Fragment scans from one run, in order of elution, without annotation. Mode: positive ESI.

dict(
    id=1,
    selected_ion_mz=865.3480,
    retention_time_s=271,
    peaks={93.0722: 109, 131.0830: 161, 175.1100: 135, 193.0517: 170, 327.1534: 138, 421.2493: 158, 470.2822: 144, 485.2529: 112, 545.3293: 115, 595.3570: 127, 862.3032: 127, 863.3829: 118, 863.4322: 196, 865.3375: 999}
)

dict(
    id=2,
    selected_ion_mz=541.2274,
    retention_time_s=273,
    peaks={79.0561: 141, 147.1150: 161, 162.1070: 211, 165.0974: 121, 221.1359: 136, 226.1568: 114, 303.1550: 183, 361.1550: 230, 414.2244: 139, 418.2006: 109, 479.1852: 161, 539.2109: 109, 539.3006: 134, 541.2250: 999}
)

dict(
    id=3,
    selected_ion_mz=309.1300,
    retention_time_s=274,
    peaks={85.0858: 85, 125.1008: 143, 145.1015: 172, 160.0739: 88, 166.0896: 98, 177.0055: 81, 185.0284: 94, 229.0881: 91, 249.0992: 81, 249.1489: 156, 279.1282: 114, 305.1374: 85, 307.2265: 111, 309.1334: 999}
)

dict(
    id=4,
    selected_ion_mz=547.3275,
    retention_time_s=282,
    peaks={124.0778: 73, 211.1246: 63, 255.1473: 650, 256.1492: 141, 257.1653: 75, 299.1715: 65, 334.1873: 62, 362.2258: 193, 422.2414: 999, 423.2479: 413, 482.7529: 70, 544.3172: 69, 545.3161: 159, 547.3306: 614}
)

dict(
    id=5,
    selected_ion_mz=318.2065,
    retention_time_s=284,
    peaks={83.0856: 65, 107.0509: 110, 123.0499: 134, 137.0948: 63, 149.0529: 71, 160.1145: 63, 163.0385: 88, 177.0936: 90, 179.1492: 63, 217.1203: 75, 229.1369: 73, 276.1126: 63, 286.1487: 63, 318.2061: 999}
)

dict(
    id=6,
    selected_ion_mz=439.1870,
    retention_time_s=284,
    peaks={119.0884: 631, 147.1163: 596, 155.1093: 596, 171.1367: 859, 179.1083: 613, 255.1967: 649, 292.1328: 596, 315.1718: 981, 319.1615: 631, 379.1639: 999, 381.2030: 596, 421.2794: 911, 436.7635: 806, 437.2511: 613}
)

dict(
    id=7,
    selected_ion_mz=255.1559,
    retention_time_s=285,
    peaks={81.0671: 62, 89.0578: 82, 121.0640: 70, 128.0693: 120, 133.0946: 75, 147.1132: 70, 159.1149: 82, 161.1388: 75, 185.1219: 70, 207.1208: 82, 213.1104: 67, 235.0429: 72, 236.2352: 90, 255.1587: 999}
)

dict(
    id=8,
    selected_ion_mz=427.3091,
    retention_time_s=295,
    peaks={89.0598: 24, 171.1372: 999, 172.1404: 116, 409.2786: 131, 410.2786: 23}
)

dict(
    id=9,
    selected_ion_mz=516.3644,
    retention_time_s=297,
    peaks={89.0593: 44, 133.0846: 46, 171.1371: 999, 172.1405: 107, 177.1105: 20, 497.3319: 182, 498.3369: 49, 514.3577: 217}
)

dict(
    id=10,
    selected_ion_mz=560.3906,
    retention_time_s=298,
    peaks={89.0596: 48, 133.0855: 53, 171.1372: 999, 172.1408: 118, 541.3575: 190, 542.3607: 49, 558.3848: 350}
)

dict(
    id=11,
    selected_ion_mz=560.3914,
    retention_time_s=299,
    peaks={89.0592: 42, 133.0852: 53, 171.1374: 999, 172.1406: 113, 177.1119: 30, 541.3581: 188, 542.3619: 43, 558.3856: 380, 560.3900: 24}
)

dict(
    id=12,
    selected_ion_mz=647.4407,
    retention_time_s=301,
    peaks={89.0595: 69, 133.0846: 65, 171.1374: 999, 172.1403: 97, 177.1099: 27, 629.4112: 123, 630.4177: 44, 647.4404: 169}
)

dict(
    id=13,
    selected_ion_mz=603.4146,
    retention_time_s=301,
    peaks={89.0599: 67, 117.0906: 23, 133.0856: 87, 171.1375: 999, 172.1403: 121, 177.1113: 36, 303.2138: 23, 585.3840: 137, 586.3860: 51, 603.4140: 124}
)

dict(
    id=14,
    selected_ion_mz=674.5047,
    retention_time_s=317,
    peaks={115.0775: 143, 117.0925: 321, 131.0676: 247, 161.1265: 178, 171.1386: 159, 175.1309: 236, 176.1367: 132, 180.1030: 156, 357.1559: 145, 422.6534: 123, 557.2905: 192, 657.4786: 250, 658.4735: 288, 674.5104: 999}
)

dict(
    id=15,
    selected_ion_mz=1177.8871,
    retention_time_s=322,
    peaks={195.1376: 21, 215.1787: 24, 339.2679: 62, 357.2784: 999, 358.2818: 271, 359.2851: 33, 375.2893: 136, 376.2921: 33, 785.5941: 360, 786.5972: 181, 787.6008: 50}
)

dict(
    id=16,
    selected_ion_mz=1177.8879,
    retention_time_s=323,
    peaks={195.1372: 22, 215.1790: 29, 221.1532: 21, 247.1683: 23, 339.2680: 70, 357.2787: 999, 358.2818: 301, 359.2846: 36, 375.2890: 144, 376.2925: 38, 767.5840: 22, 785.5944: 397, 786.5978: 206, 787.6012: 55}
)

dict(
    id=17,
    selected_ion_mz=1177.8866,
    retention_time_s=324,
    peaks={215.1788: 22, 339.2678: 59, 357.2783: 999, 358.2813: 261, 359.2840: 30, 375.2888: 134, 376.2920: 34, 785.5931: 360, 786.5970: 190, 787.6017: 47}
)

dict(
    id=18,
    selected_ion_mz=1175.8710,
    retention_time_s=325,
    peaks={339.2690: 47, 355.2624: 28, 357.2780: 999, 358.2813: 246, 359.2847: 24, 373.2733: 35, 375.2891: 153, 376.2915: 28, 783.5778: 64, 784.5820: 35, 785.5938: 390, 786.5974: 181, 787.5989: 36}
)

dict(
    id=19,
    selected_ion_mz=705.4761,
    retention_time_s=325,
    peaks={175.1462: 42, 215.1783: 57, 225.1623: 45, 275.1980: 43, 337.2497: 72, 339.2685: 81, 355.2611: 232, 356.2647: 67, 357.2777: 999, 358.2818: 271, 359.2842: 47, 373.2735: 166, 374.2711: 51, 375.2848: 66}
)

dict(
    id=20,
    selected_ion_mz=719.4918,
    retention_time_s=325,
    peaks={215.1793: 34, 221.1532: 39, 225.1640: 39, 247.1652: 40, 261.1825: 43, 337.2522: 78, 339.2669: 47, 355.2629: 284, 356.2655: 67, 357.2775: 999, 358.2822: 241, 373.2729: 242, 374.2773: 56, 375.2877: 79}
)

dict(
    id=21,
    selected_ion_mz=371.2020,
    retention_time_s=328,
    peaks={109.0969: 79, 119.0897: 55, 131.0842: 55, 145.0264: 50, 170.9947: 62, 193.1561: 81, 223.1506: 77, 227.0119: 67, 241.1671: 53, 250.2224: 67, 252.1175: 51, 267.1927: 58, 328.1973: 65, 371.2021: 999}
)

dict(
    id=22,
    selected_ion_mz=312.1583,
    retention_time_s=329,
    peaks={86.0977: 78, 112.0754: 623, 131.0495: 164, 141.0694: 560, 161.0589: 96, 164.1073: 155, 169.0641: 736, 170.0689: 197, 197.0599: 212, 199.0737: 400, 200.0812: 82, 227.0682: 999, 228.0724: 128, 312.1608: 948}
)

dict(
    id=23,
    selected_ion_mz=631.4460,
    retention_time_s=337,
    peaks={89.0596: 56, 133.0847: 69, 177.1118: 24, 199.1685: 999, 200.1725: 120, 613.4160: 113, 614.4167: 41, 631.4460: 145}
)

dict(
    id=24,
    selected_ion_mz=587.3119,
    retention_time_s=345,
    peaks={122.0589: 199, 140.0698: 90, 158.0806: 440, 176.0911: 303, 220.0352: 213, 227.1802: 247, 287.2007: 141, 288.2043: 75, 313.2728: 999, 314.2758: 191, 514.2927: 172, 532.3005: 664, 533.3036: 127, 550.3170: 116}
)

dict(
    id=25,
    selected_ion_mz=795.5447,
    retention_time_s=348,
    peaks={133.0891: 33, 282.2785: 29, 313.2730: 170, 314.2712: 21, 454.2920: 297, 455.2949: 121, 497.3009: 21, 694.4786: 32, 791.6122: 28, 792.4713: 25, 792.5940: 33, 793.3591: 22, 793.4904: 29, 795.5473: 999}
)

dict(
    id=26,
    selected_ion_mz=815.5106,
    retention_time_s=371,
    peaks={87.0440: 47, 89.0595: 186, 133.0848: 212, 165.0894: 29, 177.1117: 128, 221.1368: 69, 227.1994: 999, 228.2037: 106, 247.2052: 58, 265.1659: 32, 291.2306: 40, 812.4825: 24, 813.0131: 241, 813.5123: 219}
)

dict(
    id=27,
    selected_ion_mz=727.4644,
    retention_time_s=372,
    peaks={87.0440: 36, 89.0595: 147, 133.0851: 177, 177.1108: 107, 199.1241: 27, 221.1369: 56, 227.1996: 999, 228.2034: 134, 243.1516: 30, 247.2041: 40, 291.2308: 27, 724.9578: 90, 725.4615: 73, 725.9609: 39}
)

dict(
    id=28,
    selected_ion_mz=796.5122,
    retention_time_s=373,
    peaks={89.0587: 17, 133.0852: 22, 177.1117: 15, 227.2001: 31, 228.2038: 17, 595.3297: 26, 792.5594: 18, 793.4761: 42, 793.9833: 36, 794.4799: 19, 796.5120: 999}
)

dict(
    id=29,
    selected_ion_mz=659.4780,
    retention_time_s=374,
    peaks={89.0597: 79, 133.0850: 83, 177.1115: 42, 227.1998: 999, 228.2029: 143, 641.4473: 87, 642.4492: 27, 659.4783: 143}
)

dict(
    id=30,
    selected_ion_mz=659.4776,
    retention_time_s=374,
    peaks={89.0597: 64, 133.0854: 87, 177.1113: 44, 221.1373: 28, 227.1997: 999, 228.2032: 155, 641.4482: 137, 642.4492: 49, 659.4768: 210}
)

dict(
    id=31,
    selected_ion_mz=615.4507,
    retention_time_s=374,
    peaks={89.0596: 61, 133.0852: 57, 177.1110: 29, 227.1998: 999, 228.2033: 167, 597.4216: 118, 598.4227: 35, 615.4501: 109}
)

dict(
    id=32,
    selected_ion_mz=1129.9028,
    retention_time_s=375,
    peaks={149.1318: 38, 163.1476: 40, 177.1631: 39, 195.1375: 54, 249.1840: 41, 263.1996: 42, 323.2725: 60, 341.2832: 116, 359.2939: 999, 360.2974: 250, 735.5917: 66, 753.6036: 289, 754.6068: 150, 755.6105: 38}
)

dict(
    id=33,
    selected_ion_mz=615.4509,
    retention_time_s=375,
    peaks={89.0596: 48, 133.0851: 56, 177.1116: 24, 227.1999: 999, 228.2032: 154, 597.4219: 121, 598.4260: 43, 615.4512: 130}
)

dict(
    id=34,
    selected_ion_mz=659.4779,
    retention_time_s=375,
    peaks={89.0597: 58, 133.0854: 73, 177.1106: 23, 227.1999: 999, 228.2034: 157, 597.4210: 27, 641.4473: 85, 642.4514: 29, 659.4781: 122}
)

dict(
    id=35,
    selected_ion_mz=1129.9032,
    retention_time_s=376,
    peaks={149.1320: 33, 177.1634: 34, 195.1371: 44, 249.1840: 38, 263.2003: 37, 323.2727: 51, 341.2833: 110, 359.2939: 999, 360.2971: 252, 735.5927: 89, 736.5974: 46, 753.6036: 419, 754.6076: 214, 755.6092: 62}
)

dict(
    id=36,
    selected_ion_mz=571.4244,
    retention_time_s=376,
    peaks={89.0597: 38, 133.0853: 40, 177.1110: 21, 227.1998: 999, 228.2034: 157, 553.3945: 124, 554.3987: 42, 571.4248: 77}
)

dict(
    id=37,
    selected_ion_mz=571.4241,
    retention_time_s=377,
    peaks={89.0599: 39, 133.0848: 41, 227.1997: 999, 228.2032: 151, 553.3947: 113, 554.3982: 39, 571.4241: 84}
)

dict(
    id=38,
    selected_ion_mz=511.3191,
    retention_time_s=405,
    peaks={89.0595: 105, 95.0850: 28, 109.0990: 32, 133.0870: 52, 177.1138: 40, 211.2023: 48, 227.1999: 999, 228.2031: 150, 229.2050: 36, 255.2315: 622, 256.2350: 87, 465.3464: 55, 509.3056: 43, 511.3196: 662}
)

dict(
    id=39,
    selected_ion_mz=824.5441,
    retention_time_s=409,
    peaks={255.2304: 32, 256.2340: 26, 257.2382: 12, 595.3356: 25, 820.5889: 23, 821.5971: 13, 824.5441: 999}
)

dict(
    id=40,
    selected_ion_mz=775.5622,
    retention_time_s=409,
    peaks={89.0590: 48, 133.0854: 75, 177.1112: 29, 255.2312: 999, 256.2344: 163, 757.5312: 60, 775.5613: 185}
)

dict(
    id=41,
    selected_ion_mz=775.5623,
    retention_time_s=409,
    peaks={89.0598: 55, 133.0854: 62, 177.1107: 21, 255.2310: 999, 256.2348: 175, 757.5310: 54, 775.5610: 169}
)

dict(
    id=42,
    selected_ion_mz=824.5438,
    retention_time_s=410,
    peaks={255.2307: 26, 256.2361: 28, 595.3286: 23, 820.5910: 20, 824.5439: 999}
)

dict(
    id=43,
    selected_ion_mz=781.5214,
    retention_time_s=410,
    peaks={779.5140: 999, 781.5215: 112}
)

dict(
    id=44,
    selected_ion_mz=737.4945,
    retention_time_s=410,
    peaks={735.4880: 999, 737.4943: 107}
)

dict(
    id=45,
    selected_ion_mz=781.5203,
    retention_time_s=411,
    peaks={779.5139: 999, 781.5201: 102}
)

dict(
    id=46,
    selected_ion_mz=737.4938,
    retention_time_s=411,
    peaks={735.4881: 999, 737.4949: 104}
)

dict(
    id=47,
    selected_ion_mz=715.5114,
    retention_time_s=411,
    peaks={89.0598: 61, 133.0847: 75, 177.1105: 37, 255.2313: 999, 256.2348: 193, 387.3119: 21, 713.5059: 125}
)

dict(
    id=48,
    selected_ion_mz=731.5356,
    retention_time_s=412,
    peaks={89.0594: 46, 133.0840: 64, 177.1114: 27, 255.2310: 999, 256.2339: 166, 257.2362: 21, 669.4747: 20, 713.5047: 57, 714.5057: 21, 731.5353: 136}
)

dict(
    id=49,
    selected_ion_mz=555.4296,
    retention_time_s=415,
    peaks={89.0598: 30, 133.0847: 30, 255.2313: 999, 256.2347: 180, 257.2385: 22, 537.3993: 132, 538.4049: 51, 555.4283: 54}
)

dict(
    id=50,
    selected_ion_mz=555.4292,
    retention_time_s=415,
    peaks={89.0595: 23, 133.0856: 30, 255.2310: 999, 256.2343: 171, 537.4000: 190, 538.4034: 62, 555.4291: 77}
)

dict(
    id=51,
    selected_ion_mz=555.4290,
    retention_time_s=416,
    peaks={89.0596: 36, 133.0855: 33, 255.2310: 999, 256.2345: 162, 257.2372: 24, 537.4005: 133, 538.4023: 49, 555.4277: 53}
)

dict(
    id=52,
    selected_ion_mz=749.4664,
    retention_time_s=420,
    peaks={133.0850: 77, 215.0892: 77, 243.1204: 92, 329.1559: 80, 419.2173: 119, 491.2474: 132, 591.3331: 849, 592.3401: 303, 607.3317: 860, 608.3310: 250, 691.3964: 109, 693.3882: 164, 747.4542: 191, 749.4701: 999}
)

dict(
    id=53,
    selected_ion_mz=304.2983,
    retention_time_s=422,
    peaks={80.0505: 68, 81.0696: 37, 95.0832: 28, 105.0684: 30, 120.0811: 37, 123.1166: 43, 129.0532: 40, 145.1027: 40, 193.1315: 31, 199.1695: 31, 219.1754: 36, 302.2720: 33, 302.3051: 30, 304.3015: 999}
)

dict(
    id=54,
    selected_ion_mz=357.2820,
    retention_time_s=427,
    peaks={128.1080: 166, 137.1301: 64, 163.1526: 89, 189.0810: 84, 203.1731: 66, 207.1395: 66, 227.2125: 64, 230.1563: 59, 243.1982: 64, 248.1819: 82, 338.3405: 999, 339.3436: 198, 341.7853: 68, 355.0621: 78}
)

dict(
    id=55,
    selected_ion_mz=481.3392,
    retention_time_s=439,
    peaks={87.0424: 66, 89.0585: 203, 95.0853: 29, 109.1019: 32, 124.0833: 36, 131.0644: 48, 133.0849: 285, 155.0989: 36, 177.1114: 99, 221.1382: 47, 283.2624: 999, 284.2072: 33, 284.2630: 179, 479.3328: 346}
)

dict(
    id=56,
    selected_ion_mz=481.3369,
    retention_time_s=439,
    peaks={87.0414: 39, 89.0592: 225, 97.1001: 26, 124.0774: 25, 131.0724: 30, 133.0846: 185, 155.0988: 29, 177.1088: 134, 178.1149: 23, 221.1357: 24, 239.2351: 38, 283.2624: 999, 284.2652: 213, 479.3389: 60}
)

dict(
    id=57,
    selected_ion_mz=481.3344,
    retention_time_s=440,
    peaks={87.0451: 36, 89.0596: 270, 109.0990: 31, 133.0853: 170, 155.0999: 31, 177.1105: 130, 221.1385: 69, 239.2330: 29, 283.2622: 999, 284.2654: 201, 285.2672: 44}
)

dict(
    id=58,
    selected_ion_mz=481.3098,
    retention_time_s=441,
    peaks={87.0433: 30, 89.0593: 207, 133.0854: 194, 146.0979: 35, 155.0972: 19, 177.1102: 116, 221.1385: 38, 239.2336: 29, 283.2625: 938, 284.2650: 203, 285.2668: 26, 481.3073: 999}
)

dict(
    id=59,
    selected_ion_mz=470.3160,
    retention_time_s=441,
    peaks={83.0874: 36, 85.0999: 36, 89.0596: 102, 109.0993: 24, 133.0850: 80, 155.1040: 26, 166.0898: 62, 239.2376: 77, 283.2616: 999, 284.2641: 131, 307.2189: 27, 377.2162: 29, 421.2393: 35, 470.3194: 54}
)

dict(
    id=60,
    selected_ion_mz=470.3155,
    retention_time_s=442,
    peaks={89.0595: 94, 95.0843: 29, 133.0813: 22, 166.0908: 62, 177.1110: 56, 188.1020: 34, 210.1131: 21, 232.1282: 22, 239.2388: 79, 283.2612: 999, 284.2650: 140, 423.3600: 36, 470.3184: 90}
)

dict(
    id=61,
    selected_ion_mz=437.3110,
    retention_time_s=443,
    peaks={89.0598: 436, 95.0844: 48, 98.9837: 107, 133.0847: 246, 177.1114: 179, 221.1370: 95, 239.2355: 68, 283.1881: 34, 283.2253: 45, 283.2623: 999, 284.2654: 217, 285.2669: 30, 377.2652: 58, 435.3026: 34}
)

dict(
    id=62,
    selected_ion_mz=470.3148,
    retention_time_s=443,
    peaks={95.0820: 70, 133.0836: 64, 146.0600: 130, 166.0896: 88, 188.0685: 111, 188.1033: 101, 205.0971: 158, 239.2348: 56, 281.2500: 69, 283.2619: 999, 284.2651: 214, 329.2498: 79, 467.3004: 70, 467.3203: 70}
)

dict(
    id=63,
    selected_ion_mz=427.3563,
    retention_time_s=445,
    peaks={81.0714: 155, 95.0822: 91, 165.0889: 999, 166.0922: 145, 175.1087: 133, 177.0922: 101, 203.1094: 123, 205.1190: 172, 219.1354: 109, 231.1320: 101, 275.1966: 103, 289.2165: 84, 322.3101: 248, 427.3590: 801}
)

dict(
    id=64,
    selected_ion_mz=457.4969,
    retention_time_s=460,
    peaks={81.0705: 65, 95.0835: 60, 123.1103: 48, 155.1790: 48, 165.0886: 157, 195.1241: 79, 253.2460: 52, 309.2780: 999, 310.2826: 102, 400.3917: 47, 454.4001: 61, 455.2851: 73, 455.3311: 394, 455.3828: 86}
)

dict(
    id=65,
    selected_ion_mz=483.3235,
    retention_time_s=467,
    peaks={109.1052: 37, 177.0734: 36, 177.1135: 65, 177.1632: 36, 179.1806: 39, 284.1636: 37, 364.3227: 37, 438.2627: 40, 442.4289: 35, 463.4128: 42, 464.2745: 59, 481.2597: 49, 481.3480: 999, 483.3267: 290}
)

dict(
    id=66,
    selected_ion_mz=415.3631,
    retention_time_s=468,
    peaks={111.1176: 52, 123.0779: 34, 151.0745: 999, 152.0785: 113, 165.0907: 57, 176.0843: 25, 177.0881: 22, 191.1055: 268, 205.1229: 73, 309.2802: 110, 413.3302: 27}
)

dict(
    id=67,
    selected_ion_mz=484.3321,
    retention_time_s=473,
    peaks={89.0608: 200, 95.0831: 113, 109.1068: 98, 111.1171: 125, 117.0881: 96, 121.0990: 115, 227.2000: 111, 228.1977: 87, 311.2933: 999, 312.2949: 168, 439.3516: 140, 481.3596: 106, 482.3508: 85, 482.4000: 83}
)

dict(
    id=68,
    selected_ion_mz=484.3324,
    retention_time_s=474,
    peaks={81.0301: 47, 81.0689: 38, 85.0996: 73, 89.0596: 143, 123.1140: 43, 133.0854: 55, 137.1305: 45, 144.0769: 46, 243.1714: 60, 311.2930: 999, 312.2962: 238, 313.2923: 56, 333.1922: 34, 481.3534: 41}
)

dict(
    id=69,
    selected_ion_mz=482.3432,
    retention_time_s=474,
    peaks={81.0704: 68, 85.1017: 34, 89.0610: 105, 109.1001: 37, 117.0915: 32, 133.0833: 101, 166.0889: 36, 210.1153: 65, 267.2643: 51, 311.2938: 999, 312.2978: 131, 464.3999: 35, 480.3013: 33, 480.7986: 37}
)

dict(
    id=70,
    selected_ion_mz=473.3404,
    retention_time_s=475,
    peaks={85.1027: 24, 89.0596: 169, 133.0844: 204, 175.0949: 34, 175.1307: 31, 177.1129: 105, 178.1145: 41, 267.2654: 24, 311.2928: 999, 312.2994: 231, 313.2976: 29, 371.2228: 27, 459.2762: 41, 470.4698: 23}
)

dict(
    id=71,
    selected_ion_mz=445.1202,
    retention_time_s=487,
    peaks={83.0852: 58, 121.1052: 54, 122.0730: 86, 163.1115: 47, 165.0903: 999, 166.0926: 61, 177.1038: 66, 283.2674: 59, 311.2926: 161, 359.0318: 91, 427.3553: 120, 428.3679: 62, 429.0941: 103, 443.3559: 106}
)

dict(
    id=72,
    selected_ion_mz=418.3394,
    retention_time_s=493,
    peaks={121.0637: 81, 137.0564: 71, 138.0657: 54, 150.0668: 252, 163.0758: 35, 175.0748: 167, 176.0772: 44, 177.0897: 999, 178.0928: 113, 311.2924: 721, 312.2974: 156, 313.3045: 44, 400.3357: 37, 418.3434: 380}
)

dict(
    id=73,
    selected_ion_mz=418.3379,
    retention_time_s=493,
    peaks={95.0843: 85, 121.0634: 92, 121.1011: 57, 123.1176: 65, 137.0603: 69, 138.0679: 52, 150.0674: 230, 151.1032: 67, 161.0596: 83, 175.0466: 47, 175.0773: 57, 177.0908: 999, 178.0914: 118, 311.2952: 230}
)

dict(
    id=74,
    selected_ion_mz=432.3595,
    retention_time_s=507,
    peaks={98.9838: 76, 109.1005: 37, 135.0774: 47, 151.0749: 185, 152.0807: 113, 163.1101: 38, 164.0821: 293, 189.0901: 145, 190.0934: 46, 191.1058: 999, 192.1082: 146, 414.3422: 53, 415.3495: 58, 432.3585: 912}
)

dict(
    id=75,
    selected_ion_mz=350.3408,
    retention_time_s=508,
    peaks={86.0968: 116, 107.0671: 38, 137.0946: 31, 137.1347: 47, 140.1041: 26, 189.1227: 31, 239.2220: 46, 244.8569: 27, 264.0851: 23, 267.2083: 27, 272.1881: 33, 334.2024: 38, 350.3402: 999}
)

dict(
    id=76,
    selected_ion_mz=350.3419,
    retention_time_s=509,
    peaks={86.0979: 166, 152.0827: 69, 153.0910: 75, 167.0910: 72, 210.1889: 122, 225.1358: 105, 241.1931: 83, 263.1675: 44, 266.1907: 58, 268.2163: 55, 331.3210: 55, 348.2772: 55, 348.3143: 44, 350.3449: 999}
)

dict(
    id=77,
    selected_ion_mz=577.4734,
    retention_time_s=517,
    peaks={86.0597: 61, 89.0612: 29, 102.0776: 32, 117.0543: 37, 117.0900: 133, 160.1313: 33, 175.0938: 34, 175.1300: 31, 339.3249: 999, 340.3315: 174, 559.4763: 38, 575.3797: 48, 575.4105: 33, 577.4698: 80}
)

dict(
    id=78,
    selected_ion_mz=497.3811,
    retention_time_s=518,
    peaks={83.0838: 77, 151.1173: 46, 152.1311: 43, 177.1171: 44, 216.1791: 46, 233.1759: 61, 272.2447: 56, 411.3381: 44, 493.2438: 55, 494.5609: 427, 495.3728: 72, 495.5658: 200, 495.6960: 49, 497.3787: 999}
)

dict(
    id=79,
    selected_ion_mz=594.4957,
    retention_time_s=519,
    peaks={115.0744: 95, 115.1099: 71, 117.0902: 147, 133.0849: 70, 173.1502: 54, 175.1326: 101, 197.0796: 171, 227.1994: 58, 310.3086: 131, 311.2871: 71, 339.3267: 999, 340.3293: 265, 577.4731: 125, 578.4764: 66}
)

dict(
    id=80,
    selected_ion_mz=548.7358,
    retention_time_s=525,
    peaks={99.0798: 181, 117.0896: 531, 146.1129: 123, 171.1365: 136, 175.1327: 515, 199.1677: 999, 227.1986: 995, 228.1988: 192, 233.1772: 285, 297.2763: 112, 311.2972: 230, 312.2946: 136, 349.2508: 107, 545.4814: 123}
)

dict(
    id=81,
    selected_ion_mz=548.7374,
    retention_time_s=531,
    peaks={94.0811: 65, 101.0958: 98, 108.0871: 191, 115.0742: 90, 117.0906: 999, 146.1120: 369, 157.1173: 88, 161.1330: 60, 166.1269: 72, 175.1316: 944, 176.1360: 156, 233.1733: 388, 291.2165: 101, 349.2564: 73}
)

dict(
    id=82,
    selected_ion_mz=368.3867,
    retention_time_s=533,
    peaks={121.1014: 56, 137.1310: 26, 144.1435: 74, 183.1895: 78, 200.1976: 29, 208.2045: 27, 238.9491: 44, 255.2025: 42, 257.1036: 33, 266.0597: 33, 269.2312: 30, 366.0999: 35, 366.3765: 60, 368.3900: 999}
)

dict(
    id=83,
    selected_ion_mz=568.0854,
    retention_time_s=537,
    peaks={117.0903: 579, 146.1108: 179, 157.1204: 115, 175.1321: 626, 233.1684: 153, 282.2771: 999, 283.2812: 240, 299.3049: 207, 309.3258: 236, 310.3087: 615, 311.3147: 280, 327.3345: 171, 565.5657: 602, 566.5684: 171}
)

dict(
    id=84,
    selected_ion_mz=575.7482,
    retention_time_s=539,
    peaks={81.0295: 244, 101.0984: 125, 115.0713: 141, 117.0898: 999, 118.0944: 168, 175.1322: 654, 186.1234: 226, 215.1418: 264, 227.1950: 190, 233.1750: 331, 234.1784: 125, 244.1643: 184, 255.1608: 270, 273.1814: 123}
)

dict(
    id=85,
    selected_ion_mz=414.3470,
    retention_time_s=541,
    peaks={97.1023: 95, 111.1138: 76, 123.1176: 80, 150.0680: 76, 151.0746: 717, 152.0804: 222, 164.0831: 102, 177.1590: 76, 191.1061: 153, 205.1205: 125, 265.2521: 100, 311.2967: 79, 412.2851: 82, 414.3503: 999}
)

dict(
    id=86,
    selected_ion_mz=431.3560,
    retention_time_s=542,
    peaks={85.1022: 77, 98.9836: 999, 116.9922: 139, 152.0774: 61, 165.0929: 76, 167.0682: 106, 176.0795: 65, 189.0821: 65, 217.1176: 66, 219.0844: 69, 414.3018: 65, 429.2812: 115, 429.3764: 104, 431.3515: 521}
)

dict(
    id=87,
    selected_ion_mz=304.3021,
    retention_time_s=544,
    peaks={80.0487: 108, 180.0972: 8, 222.1773: 10, 258.9295: 14, 304.2991: 999}
)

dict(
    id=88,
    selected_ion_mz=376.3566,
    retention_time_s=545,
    peaks={109.0990: 76, 119.0841: 79, 123.1170: 61, 157.1217: 70, 164.9913: 55, 181.1019: 58, 195.1235: 55, 225.1643: 58, 227.1956: 146, 228.2032: 143, 268.1963: 61, 360.3289: 64, 376.3547: 999}
)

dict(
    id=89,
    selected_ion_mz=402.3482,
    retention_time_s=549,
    peaks={83.0834: 31, 136.0511: 135, 137.0596: 196, 138.0654: 145, 149.0933: 30, 151.0733: 32, 163.0748: 43, 164.0791: 27, 177.0903: 222, 178.0981: 23, 191.1076: 36, 192.1131: 30, 276.2141: 24, 402.3497: 999}
)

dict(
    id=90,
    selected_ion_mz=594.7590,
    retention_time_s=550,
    peaks={81.0320: 64, 87.0425: 127, 99.0796: 96, 115.0730: 116, 117.0902: 999, 146.1120: 150, 175.1296: 260, 186.1236: 226, 215.1463: 205, 233.1724: 204, 240.8397: 73, 310.3138: 255, 591.4821: 80, 592.4766: 72}
)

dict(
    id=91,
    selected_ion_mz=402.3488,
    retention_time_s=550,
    peaks={121.0641: 19, 136.0522: 69, 137.0588: 206, 138.0660: 109, 149.0597: 10, 149.0964: 8, 150.0661: 33, 163.0746: 25, 164.0806: 8, 177.0903: 187, 178.0957: 20, 191.1063: 24, 192.1142: 12, 402.3493: 999}
)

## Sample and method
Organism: Homo sapiens
MS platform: maXis
Study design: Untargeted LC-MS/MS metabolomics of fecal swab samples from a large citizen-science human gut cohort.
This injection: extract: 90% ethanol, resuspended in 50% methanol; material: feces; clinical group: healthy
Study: AmericanGut3K dataset
Accession: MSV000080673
